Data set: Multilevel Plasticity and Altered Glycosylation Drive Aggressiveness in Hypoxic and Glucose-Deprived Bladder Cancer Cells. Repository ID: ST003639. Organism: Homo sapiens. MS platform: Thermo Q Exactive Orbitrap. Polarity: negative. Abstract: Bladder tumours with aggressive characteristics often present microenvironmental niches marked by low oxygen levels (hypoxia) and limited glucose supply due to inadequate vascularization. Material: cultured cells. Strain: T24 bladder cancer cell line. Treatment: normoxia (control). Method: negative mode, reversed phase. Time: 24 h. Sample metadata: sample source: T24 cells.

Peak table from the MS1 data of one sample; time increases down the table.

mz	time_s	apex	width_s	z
123.0080	313	6.0e4	13	-
187.1339	314	2.6e5	9	-
414.2876	314	2.5e5	7	-
256.8391	314	8.1e4	28	-
214.9642	314	8.0e4	21	-
187.9289	314	7.8e4	16	-
147.0136	314	7.0e4	14	-
630.2009	315	6.5e5	7	1
424.2484	315	3.7e5	7	-
584.1951	315	1.7e5	7	-
629.2041	315	1.4e5	7	-
615.2315	315	1.2e5	5	-
601.1836	315	1.2e5	5	-
598.2505	315	1.1e5	5	-
620.1714	315	1.1e5	5	-
214.8907	315	1.0e5	12	-
150.9150	315	8.6e4	261	-
730.1264	315	8.5e4	5	-
310.9321	315	6.2e4	16	-
176.9613	316	1.9e5	12	-
187.8540	316	9.4e4	81	-
187.8694	316	8.1e4	24	-
283.8762	316	7.2e4	55	-
308.9082	316	6.7e4	58	-
199.8942	316	6.3e4	14	-
169.9071	316	6.2e4	22	-
149.8867	318	7.0e4	12	-
332.7957	318	6.1e4	33	-
225.9270	319	5.1e5	105	-
154.9469	319	1.1e5	396	-
321.9063	320	3.6e5	171	-
166.0506	320	2.6e5	10	-
312.8556	320	2.4e5	204	-
315.1825	320	1.2e5	7	-
211.1342	320	9.1e4	20	-
176.9691	320	7.4e4	18	-
449.8491	320	6.4e4	8	-
136.9317	322	1.6e5	433	-
176.9613	322	1.6e5	14	-
257.9199	322	1.4e5	392	-
